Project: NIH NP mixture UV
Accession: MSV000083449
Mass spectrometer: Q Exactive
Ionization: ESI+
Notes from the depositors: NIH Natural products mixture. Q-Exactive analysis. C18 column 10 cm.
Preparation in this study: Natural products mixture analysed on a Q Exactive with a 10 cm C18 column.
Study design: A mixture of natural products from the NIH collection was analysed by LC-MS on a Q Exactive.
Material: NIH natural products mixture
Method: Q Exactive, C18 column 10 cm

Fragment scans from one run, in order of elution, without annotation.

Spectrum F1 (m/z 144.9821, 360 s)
78.9972=0.03
81.0144=0.02
84.9597=0.01
97.0076=0.15
99.0033=0.02
103.9555=0.03
104.0086=0.02
121.9661=0.46
122.0192=1.00
144.9820=0.03

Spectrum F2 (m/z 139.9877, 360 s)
74.0967=1.00
80.9452=0.02
98.9613=0.02
98.9842=0.03
114.0889=0.13
116.9661=0.06
116.9724=0.36

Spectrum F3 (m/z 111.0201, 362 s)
70.0130=0.02
70.9423=0.01
74.9755=0.03
77.0129=0.04
78.9990=0.03
79.0180=0.10
87.0040=0.08
88.0042=1.00
88.9450=0.01
89.0019=0.03
93.0699=0.03
94.9113=0.01
97.0095=0.52
98.9610=0.01
106.0149=0.02

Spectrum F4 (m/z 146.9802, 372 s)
78.9970=0.01
97.0075=0.05
102.9892=0.01
104.9077=0.02
105.9536=0.05
119.0847=0.01
122.0193=0.03
123.9643=1.00
124.0148=0.42
142.0253=0.11
146.9804=0.04

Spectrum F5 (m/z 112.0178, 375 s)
70.9422=0.11
71.9296=0.11
71.9404=0.04
77.0130=0.10
82.0113=0.03
86.0182=0.05
88.0043=0.12
88.9523=0.12
89.0019=1.00
97.0094=0.05
98.0073=0.60
100.0111=0.03
106.9630=0.03

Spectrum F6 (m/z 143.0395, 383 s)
70.0128=0.17
78.9974=0.02
79.0180=1.00
84.9597=0.03
88.0232=0.42
97.0075=0.17
97.0284=0.01
102.0130=0.02
102.9701=0.01
120.0235=0.40
137.9709=0.02
143.0395=0.01

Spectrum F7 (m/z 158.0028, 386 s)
74.0603=0.01
78.9972=0.03
97.0076=0.19
102.0913=1.00
106.9919=0.10
116.1069=0.03
125.0024=0.32
128.9507=0.02
146.9612=0.02
148.0186=0.01
153.9559=0.01

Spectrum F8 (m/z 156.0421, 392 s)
72.9374=0.11
73.9374=0.04
74.0967=0.17
74.9378=0.20
77.0418=0.11
90.9476=0.07
91.9480=0.05
92.9480=0.10
93.0366=0.10
95.0611=0.03
97.9651=0.02
103.9848=0.03
105.0729=0.64
113.9638=0.06
114.9642=0.08
115.9640=0.31
130.0628=0.15
131.9739=0.04
132.9755=0.06
133.1044=0.10
133.9745=0.23
144.0048=0.03
156.0419=1.00

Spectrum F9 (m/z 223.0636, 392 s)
91.0570=0.11
107.0864=0.10
176.9806=1.00
194.9908=0.24
199.9964=0.76
209.0115=0.15
223.0635=0.74

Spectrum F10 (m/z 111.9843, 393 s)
70.0404=0.04
70.9420=0.08
71.9295=0.04
77.0130=0.12
79.9968=0.03
82.0113=0.04
88.0044=0.12
88.9523=0.07
89.0019=1.00
97.0097=0.06
98.0073=0.57
100.0109=0.05
107.0128=0.05

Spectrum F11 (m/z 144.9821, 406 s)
78.9972=0.02
81.0144=0.03
84.9598=0.02
90.0196=0.01
97.0076=0.13
99.0032=0.02
103.9555=0.03
104.0084=0.02
121.9661=0.56
122.0191=1.00
144.9821=0.03

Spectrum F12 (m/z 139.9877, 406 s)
74.0967=1.00
80.9453=0.02
98.9613=0.03
98.9841=0.03
114.0888=0.11
116.9722=0.58
134.9966=0.01
139.9899=0.01

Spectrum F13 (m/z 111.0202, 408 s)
70.0127=0.01
74.9756=0.02
77.0131=0.03
78.9992=0.02
79.0181=0.06
87.0040=0.07
88.0043=1.00
89.0018=0.01
91.0543=0.01
93.0699=0.02
94.0049=0.01
97.0095=0.53
98.9613=0.02
100.0113=0.02
102.9563=0.01
106.0148=0.04

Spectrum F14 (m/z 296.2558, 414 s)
77.9801=0.05
84.9598=0.16
158.9279=0.09
176.9377=0.19
195.1376=0.18
213.2310=0.06
232.9284=0.41
250.9384=0.20
296.2560=1.00

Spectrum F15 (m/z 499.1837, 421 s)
79.9425=0.04
84.0687=0.03
109.0096=0.04
129.0423=0.09
172.9203=0.05
186.0768=0.10
199.1818=0.04
271.0864=0.43
392.8058=0.05
467.1581=0.13
499.1861=1.00

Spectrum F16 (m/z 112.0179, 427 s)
70.9420=0.08
71.9295=0.09
77.0131=0.12
77.0169=0.04
79.9966=0.03
82.0112=0.03
85.9124=0.02
88.0041=0.10
88.9525=0.04
89.0019=1.00
97.0095=0.05
98.0072=0.62
100.0110=0.05
107.0126=0.05

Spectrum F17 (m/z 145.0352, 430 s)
78.9972=0.02
81.0144=0.03
84.9598=0.02
90.0195=0.01
97.0076=0.15
99.0032=0.01
103.9554=0.04
104.0085=0.02
121.9661=0.63
122.0191=1.00
140.0294=0.01
145.0352=0.03

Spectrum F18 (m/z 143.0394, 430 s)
70.0128=0.18
78.9972=0.02
79.0180=1.00
84.9598=0.02
88.0232=0.42
91.0278=0.01
97.0076=0.10
102.0130=0.02
120.0235=0.26
137.9710=0.02

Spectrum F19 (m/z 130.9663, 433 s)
71.9295=0.16
72.9373=0.05
74.0967=0.01
77.9989=0.02
78.9992=0.03
79.0180=0.03
87.0040=0.30
88.0043=1.00
89.9399=0.07
90.9476=0.04
94.0045=0.01
96.0093=0.03
97.0095=0.50
106.0149=0.02
107.9503=0.17
108.9580=0.01
111.0202=0.03
113.9636=0.10
115.9640=0.22
116.9719=0.06
125.9609=0.27
130.9662=0.07

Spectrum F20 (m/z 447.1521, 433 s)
71.8768=0.03
91.0542=0.05
99.8959=0.04
160.0754=0.07
201.1017=0.08
227.1192=0.06
270.1240=0.14
283.7367=0.05
298.1194=0.09
349.3244=0.05
372.4019=0.04
379.4248=0.05
403.1629=1.00
447.1523=0.21

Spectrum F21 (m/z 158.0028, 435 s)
72.9374=0.03
74.9381=0.01
78.9971=0.09
88.9683=0.02
90.9476=0.03
92.9480=0.02
93.9458=0.01
97.0076=0.60
102.0913=0.59
106.9918=0.33
107.9503=0.02
115.9641=0.02
116.1070=0.02
116.9612=0.02
117.9595=0.03
120.0235=0.01
125.0024=1.00
125.9608=0.02
127.0055=0.01
128.9505=0.09
130.0078=0.02
134.9721=0.03
135.9454=0.03
135.9696=0.02
146.9611=0.09
148.0184=0.04
153.9559=0.04
158.0029=0.01

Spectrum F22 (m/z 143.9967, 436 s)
70.0127=0.13
79.0180=0.61
80.0160=0.08
84.9598=1.00
88.0232=0.26
89.0210=0.04
91.0276=0.04
93.9554=0.01
97.0077=0.07
97.0281=0.02
97.0769=0.01
100.0330=0.02
102.9702=0.31
103.9554=0.02
114.9555=0.01
116.0022=0.02
116.9717=0.09
117.9794=0.01
120.0236=0.05
120.9649=0.05
120.9808=0.22
121.0271=0.03
121.9661=0.37
122.0192=0.16
134.0122=0.06
138.9914=0.02
143.9971=0.02

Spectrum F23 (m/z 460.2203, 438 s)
81.9984=0.03
99.9591=0.03
146.1590=0.03
164.1385=0.03
200.2288=0.03
212.0914=0.04
269.1132=0.12
274.9624=0.04
284.3197=0.03
306.7471=0.03
360.1683=1.00
460.2200=0.15

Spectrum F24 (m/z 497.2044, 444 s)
158.0383=0.01
168.0418=0.03
211.0842=0.26
212.0925=0.04
254.1026=0.05
318.1378=0.01
442.1492=0.15
497.2045=1.00

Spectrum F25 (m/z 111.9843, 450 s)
70.9421=0.05
71.9295=0.04
77.0131=0.05
79.9968=0.02
82.0111=0.03
88.0042=0.12
88.9526=0.03
89.0019=1.00
97.0095=0.06
98.0072=0.50
100.0111=0.03

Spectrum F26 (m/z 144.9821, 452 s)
78.9971=0.03
81.0144=0.03
84.9597=0.01
90.0196=0.01
97.0076=0.16
103.9554=0.05
104.0087=0.03
121.9661=0.75
122.0191=1.00
144.9822=0.04

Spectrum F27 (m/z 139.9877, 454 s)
74.0967=1.00
75.9455=0.01
80.9453=0.01
98.9613=0.03
98.9843=0.04
114.0890=0.10
116.9721=0.69
139.9876=0.03

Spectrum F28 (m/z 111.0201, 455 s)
74.9756=0.01
77.0129=0.02
78.9992=0.03
79.0181=0.05
87.0041=0.05
88.0043=1.00
89.0020=0.02
93.0698=0.01
97.0095=0.49
99.0131=0.01
100.0112=0.02
102.9560=0.02
106.0147=0.02
111.0202=0.01

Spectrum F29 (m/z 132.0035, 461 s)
72.9375=0.01
73.0286=0.12
77.0131=0.01
78.9989=0.02
79.0179=0.02
86.0965=0.01
88.0043=1.00
89.0020=0.40
97.0095=0.51
98.0072=0.24
99.0032=0.10
100.0143=0.03
106.0149=0.02
107.0125=0.01
111.0203=0.02
112.0178=0.01
115.9640=0.22
116.9721=0.07
117.9595=0.09
118.9673=0.03
121.9662=0.02
122.0191=0.17

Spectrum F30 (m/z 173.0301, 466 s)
71.9296=0.02
78.9973=0.02
80.9927=0.03
89.9395=0.02
90.9403=0.02
90.9478=0.03
97.0076=0.07
99.0033=0.26
100.0243=0.03
104.0085=0.02
107.9505=0.05
108.9516=0.02
122.0191=1.00
123.9452=0.04
125.9609=0.08
126.9614=0.03
128.1436=0.03
128.9508=0.04
130.9662=0.05
131.9680=0.03
132.0034=0.22
145.0358=0.02
146.9612=0.04
148.9777=0.08
149.9395=0.02
149.9798=0.13
150.0141=0.99
173.0301=0.04
